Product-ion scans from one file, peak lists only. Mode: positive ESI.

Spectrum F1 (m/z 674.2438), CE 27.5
167.070 24
235.075 18
262.063 25
263.070 20
323.092 29
340.118 15
341.102 42
358.129 100
520.182 15
674.244 46

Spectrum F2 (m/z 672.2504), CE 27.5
167.070 27
235.075 26
262.062 31
263.070 26
313.107 16
323.091 39
341.102 54
358.128 100
520.182 20
672.250 96

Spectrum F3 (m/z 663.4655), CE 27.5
67.055 1
81.071 1
87.045 1
93.071 1
663.466 100

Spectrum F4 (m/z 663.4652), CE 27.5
57.071 1
67.055 1
70.036 1
70.040 1
79.055 1
81.070 1
87.045 1
95.086 1
663.466 100

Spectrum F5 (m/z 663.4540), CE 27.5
57.071 48
147.117 7
251.047 16
327.078 100
383.141 70
439.204 73
495.266 62
551.329 83
607.391 71
663.454 18

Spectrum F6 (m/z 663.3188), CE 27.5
236.107 8
238.122 8
250.099 10
250.123 9
251.131 13
252.102 5
266.118 30
267.125 8
282.149 100
314.175 95

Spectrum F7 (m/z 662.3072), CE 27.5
191.086 8
219.081 9
224.107 6
225.115 6
236.107 10
238.086 7
252.102 6
253.110 26
268.133 94
300.160 100

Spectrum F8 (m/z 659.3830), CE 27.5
56.966 43
255.090 33
267.090 52
269.106 73
285.101 50
331.158 21
349.169 57
367.179 100
390.195 23
659.383 73

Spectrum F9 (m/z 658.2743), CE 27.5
145.029 8
177.055 17
191.086 10
208.112 12
219.081 8
236.107 11
249.092 7
264.102 7
266.118 100
298.144 87

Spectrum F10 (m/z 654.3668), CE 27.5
56.966 21
178.086 21
199.064 11
217.075 11
255.091 26
273.100 12
331.158 31
349.169 100
367.180 48
390.196 14

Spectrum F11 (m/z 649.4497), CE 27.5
69.422 1
85.102 1
89.060 1
649.450 100

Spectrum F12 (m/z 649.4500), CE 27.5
649.450 100

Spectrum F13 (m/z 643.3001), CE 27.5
56.966 24
241.111 67
259.122 57
267.091 15
285.101 34
303.112 13
341.127 100
359.138 51
382.154 14
643.298 18

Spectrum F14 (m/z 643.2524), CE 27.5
57.071 1
59.050 1
71.086 1
85.102 1
277.217 1
643.253 100

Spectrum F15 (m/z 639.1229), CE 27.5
56.966 18
98.976 33
194.997 21
213.007 43
219.018 29
237.028 27
287.055 58
339.039 100
357.049 52
477.068 54

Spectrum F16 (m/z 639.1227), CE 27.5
56.966 18
98.976 31
194.997 21
213.007 46
219.018 32
237.028 30
287.055 75
339.039 100
357.049 52
477.067 49

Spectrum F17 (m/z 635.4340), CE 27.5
69.356 1
635.434 100

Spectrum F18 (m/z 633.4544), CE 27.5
95.086 1
633.455 100

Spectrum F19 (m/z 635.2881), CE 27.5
191.086 8
219.081 9
225.115 5
236.107 10
238.086 5
251.109 5
252.102 5
253.110 28
268.133 95
300.159 100

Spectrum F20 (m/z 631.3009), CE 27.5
56.966 13
98.976 8
110.976 9
269.144 8
271.158 23
283.158 9
289.169 8
365.237 10
527.290 100
631.308 33

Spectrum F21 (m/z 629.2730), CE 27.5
69.240 2
81.071 1
89.060 1
629.273 100

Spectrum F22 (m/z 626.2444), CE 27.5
167.071 24
235.075 26
262.063 31
263.071 28
281.081 18
323.092 39
341.102 46
358.129 100
520.182 18
626.244 80

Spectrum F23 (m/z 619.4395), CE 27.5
81.071 1
87.045 1
619.439 100

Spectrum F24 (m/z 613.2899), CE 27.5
56.966 30
98.976 79
112.991 35
116.986 33
131.002 43
158.997 38
177.007 33
293.054 47
317.179 100
553.268 79

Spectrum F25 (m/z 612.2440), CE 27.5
163.063 15
178.086 100
612.244 25

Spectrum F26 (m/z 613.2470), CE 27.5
163.063 16
164.066 6
178.086 100
179.090 44
207.092 7
221.107 5
267.114 4
343.071 3
475.114 6
613.247 38

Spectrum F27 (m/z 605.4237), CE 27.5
71.086 1
605.424 100

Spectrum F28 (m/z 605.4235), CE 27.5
605.423 100

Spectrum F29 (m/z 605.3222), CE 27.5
202.083 16
214.083 4
230.118 30
255.102 4
268.109 4
299.128 5
511.222 4
529.234 10
573.297 58
605.323 100

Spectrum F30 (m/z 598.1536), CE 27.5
137.024 24
296.063 32
326.074 26
430.093 35
460.108 74
484.111 25
544.136 26
562.147 42
580.147 100
598.154 55

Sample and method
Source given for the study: Erythrina variegata
Mass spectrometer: Q Exactive
Project: Reference metabolome of Erythrina variegata, several tissues, redundant spectra removed
